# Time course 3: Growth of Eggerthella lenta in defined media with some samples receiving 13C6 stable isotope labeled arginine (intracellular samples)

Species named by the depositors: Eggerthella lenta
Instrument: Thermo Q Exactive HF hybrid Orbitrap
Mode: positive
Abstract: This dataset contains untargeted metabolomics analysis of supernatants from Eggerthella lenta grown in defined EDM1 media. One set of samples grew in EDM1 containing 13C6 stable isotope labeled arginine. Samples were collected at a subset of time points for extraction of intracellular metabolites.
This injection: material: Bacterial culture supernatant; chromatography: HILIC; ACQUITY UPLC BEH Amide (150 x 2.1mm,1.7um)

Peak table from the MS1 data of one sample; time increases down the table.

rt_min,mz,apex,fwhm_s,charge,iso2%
10.80,137.0711,3.0e4,15,-,-
10.80,166.0978,2.7e4,4,-,-
10.81,214.0418,6.3e4,7,-,-
10.81,196.1866,4.2e4,6,-,-
10.81,140.1071,3.3e4,16,-,-
10.81,75.0553,2.8e4,38,-,-
10.82,88.0757,2.3e5,5,-,-
10.82,215.0806,1.1e5,9,-,-
10.82,197.1683,8.3e4,5,-,-
10.82,198.2373,2.9e4,5,-,-
10.83,214.0355,2.4e5,12,-,-
10.83,86.0601,2.3e5,3,-,-
10.83,196.2197,6.7e4,36,-,-
10.83,154.0445,3.8e4,29,-,-
10.83,168.0161,3.6e4,8,-,-
10.84,159.1493,3.5e4,9,-,-
10.86,78.0421,6.9e4,3,-,-
10.86,196.9436,3.0e4,7,-,-
10.87,215.0352,4.9e4,25,-,-
10.87,230.0856,4.0e4,10,-,-
10.87,150.1277,3.7e4,31,-,-
10.87,420.3192,3.3e4,6,-,-
10.87,100.9322,3.0e4,6,-,-
10.87,157.9740,2.7e4,11,-,-
10.88,87.0917,2.6e5,5,-,-
10.88,453.7861,3.9e4,16,-,-
10.88,188.1288,2.6e4,9,-,-
10.89,78.0422,5.9e4,3,-,-
10.89,118.0688,4.0e4,12,-,-
10.89,117.0658,3.7e4,22,-,-
10.89,182.1904,3.6e4,14,-,-
10.89,73.0890,3.4e4,6,-,-
10.89,170.1173,2.8e4,5,-,-
10.89,90.9767,2.8e4,13,-,-
10.90,214.1121,2.8e5,5,-,-
10.90,214.2105,6.5e4,12,-,-
10.90,166.0977,2.9e4,6,-,-
10.91,198.1954,6.4e4,16,-,-
10.91,214.1543,5.1e4,3,-,-
10.91,160.0310,3.8e4,51,-,-
10.91,650.3965,2.7e4,6,-,-
10.92,159.0264,5.2e4,4,-,-
10.92,288.1965,3.1e4,11,-,-
10.93,215.1051,1.3e5,26,-,-
10.93,214.0513,8.2e4,9,-,-
10.93,217.0823,3.6e4,15,-,-
10.93,200.1639,2.9e4,4,-,-
10.94,214.0568,9.5e4,17,-,-
10.94,158.0361,5.3e4,9,-,-
10.94,228.2324,3.7e4,12,-,-
10.94,146.1369,3.2e4,9,-,-
10.97,159.0261,6.3e4,3,-,-
10.97,132.1044,4.8e4,13,-,-
10.97,453.7856,3.8e4,4,-,-
10.97,536.1662,3.2e4,7,-,-
10.97,171.1128,3.1e4,6,-,-
10.97,228.2335,3.0e4,7,-,-
10.98,214.0671,3.3e5,7,-,-
10.98,87.0917,2.4e5,5,-,-
10.98,61.0398,2.1e5,23,-,-
10.98,196.1863,5.5e4,13,-,-
10.99,214.1493,3.3e5,9,-,-
10.99,214.1190,1.2e5,19,-,-
10.99,214.1260,9.6e4,13,-,-
11.00,214.9777,1.0e5,12,-,-
11.00,158.0193,6.6e4,24,-,-
11.00,628.3835,4.0e4,6,-,-
11.01,130.0864,2.2e5,102,-,-
11.01,213.9745,6.1e4,33,-,-
11.01,343.2121,5.3e4,16,-,-
11.01,106.0498,2.9e4,8,-,-
11.02,159.0264,5.8e4,3,-,-
11.02,73.0890,4.4e4,4,-,-
11.02,111.9684,2.8e4,14,-,-
11.02,76.0757,2.7e4,11,-,-
11.03,200.0742,6.0e4,86,-,-
11.04,196.1517,6.5e4,3,-,-
11.04,196.1899,4.6e4,7,-,-
11.04,195.3981,3.1e4,3,-,-
11.04,69.0448,2.9e4,42,-,-
11.05,87.0917,2.5e5,5,-,-
11.05,105.0448,2.5e5,9,-,-
11.05,77.0373,8.2e4,4,-,-
11.05,234.9561,5.3e4,9,-,-
11.05,195.1221,5.2e4,7,-,-
11.05,199.9753,4.4e4,43,-,-
11.05,146.1369,3.0e4,13,-,-
11.05,157.9741,2.9e4,5,-,-
11.05,119.0712,2.6e4,9,-,-
11.06,214.1153,2.1e5,6,-,-
11.06,213.2071,9.7e4,17,-,-
11.06,214.2030,7.8e4,13,-,-
11.06,213.9671,6.0e4,22,-,-
11.06,159.0265,5.5e4,4,-,-
11.06,220.1703,4.7e4,7,-,-
11.06,218.0842,4.1e4,11,-,-
11.08,86.0601,3.0e5,4,-,-
11.08,214.0288,2.5e5,4,-,-
11.08,61.0398,1.9e5,3,-,-
11.08,105.0699,1.6e5,21,-,-
